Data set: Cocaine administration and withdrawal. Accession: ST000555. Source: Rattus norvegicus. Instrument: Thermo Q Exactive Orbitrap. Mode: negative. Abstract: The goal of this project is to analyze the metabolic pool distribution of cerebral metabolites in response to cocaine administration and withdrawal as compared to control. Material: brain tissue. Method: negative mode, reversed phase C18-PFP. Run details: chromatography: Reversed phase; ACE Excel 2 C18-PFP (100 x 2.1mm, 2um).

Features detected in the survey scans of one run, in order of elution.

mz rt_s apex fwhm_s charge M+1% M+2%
614.4 319 1.2e4 2 - - -
590.2 319 1.2e4 3 - - -
338.3 319 1.0e4 2 - - -
691.2 319 7.8e3 4 - - -
582.6 319 6.4e3 2 - - -
559.6 319 3.7e4 3 - - -
321.4 319 3.5e4 2 - - -
347.3 319 3.4e4 1 - - -
397.4 319 2.9e4 3 - - -
699.5 319 2.6e4 1 1 30 -
361.2 319 2.5e4 1 - - -
822.4 319 2.4e4 2 - - -
451.5 319 2.1e4 5 - - -
895.2 319 2.1e4 3 - - -
791.6 319 1.8e4 2 - - -
540.3 319 1.3e4 3 - - -
626.4 319 1.2e4 3 - - -
145.0 319 1.1e4 4 - - -
891.2 319 3.8e4 2 - - -
722.7 319 2.6e4 4 - - -
915.3 319 2.5e4 2 - - -
716.6 319 2.4e4 4 - - -
747.5 319 2.4e4 5 - - -
942.3 319 2.0e4 2 - - -
688.6 319 1.8e4 3 - - -
678.3 319 1.8e4 3 - - -
734.2 319 1.7e4 2 - - -
869.0 319 1.1e4 2 - - -
813.4 319 5.7e3 3 - - -
684.5 320 3.6e4 3 - - -
285.3 320 3.0e4 2 - - -
650.8 320 2.8e4 3 - - -
403.4 320 2.8e4 2 - - -
675.8 320 2.2e4 3 - - -
922.7 320 2.2e4 3 - - -
543.2 320 1.8e4 5 - - -
772.1 320 1.8e4 5 - - -
989.5 320 1.7e4 3 - - -
760.8 320 1.7e4 4 - - -
941.3 320 1.6e4 4 - - -
355.2 320 1.5e4 3 - - -
864.7 320 1.4e4 3 - - -
770.6 320 1.3e4 3 - - -
94.9 320 1.3e4 4 - - -
159.0 320 8.3e3 3 - - -
575.3 320 3.7e4 3 - - -
870.6 320 3.6e4 2 - - -
289.3 320 3.4e4 3 - - -
468.4 320 3.1e4 2 - - -
724.8 320 3.1e4 2 - - -
518.7 320 3.0e4 3 - - -
944.8 320 3.0e4 4 - - -
641.2 320 2.9e4 3 - - -
735.5 320 2.9e4 3 - - -
917.3 320 2.8e4 3 - - -
790.6 320 2.5e4 3 - - -
404.2 320 2.0e4 4 - - -
587.4 320 1.9e4 2 - - -
967.6 320 1.5e4 2 - - -
411.5 320 1.1e4 2 - - -
944.2 321 3.9e4 6 - - -
835.4 321 3.5e4 2 - - -
535.3 321 3.3e4 3 - - -
184.0 321 3.1e4 3 - - -
951.0 321 3.0e4 3 - - -
902.2 321 2.8e4 3 - - -
317.3 321 1.8e4 3 - - -
447.5 321 1.4e4 3 - - -
348.6 321 1.3e4 5 - - -
803.8 321 9.3e3 3 - - -
409.6 321 3.7e4 3 - - -
853.7 321 3.3e4 6 - - -
537.1 321 2.4e4 2 - - -
673.5 321 2.3e4 3 - - -
392.7 321 2.4e4 5 - - -
545.2 321 2.4e4 3 - - -
677.3 321 1.3e4 3 - - -
653.2 322 3.7e4 5 - - -
659.7 322 3.5e4 5 - - -
635.2 322 4.1e4 2 - - -
465.2 322 2.5e4 3 - - -
457.3 322 2.0e4 4 - - -
800.9 322 1.5e4 3 - - -
806.4 322 1.3e4 4 - - -
200.9 322 8.3e3 3 - - -
101.0 322 6.3e3 4 - - -
746.6 322 3.7e4 2 - - -
544.2 322 3.6e4 2 - - -
517.1 322 3.4e4 6 - - -
431.3 322 3.2e4 2 - - -
513.4 322 3.1e4 2 - - -
415.1 322 2.8e4 10 - - -
565.0 322 2.7e4 2 - - -
157.1 322 2.5e4 3 - - -
971.0 322 2.5e4 2 - - -
213.1 322 2.1e4 3 - - -
89.0 322 2.1e4 6 - - -
778.7 322 2.0e4 3 1 41 -
287.1 322 2.0e4 3 - - -
361.0 322 2.0e4 3 - - -
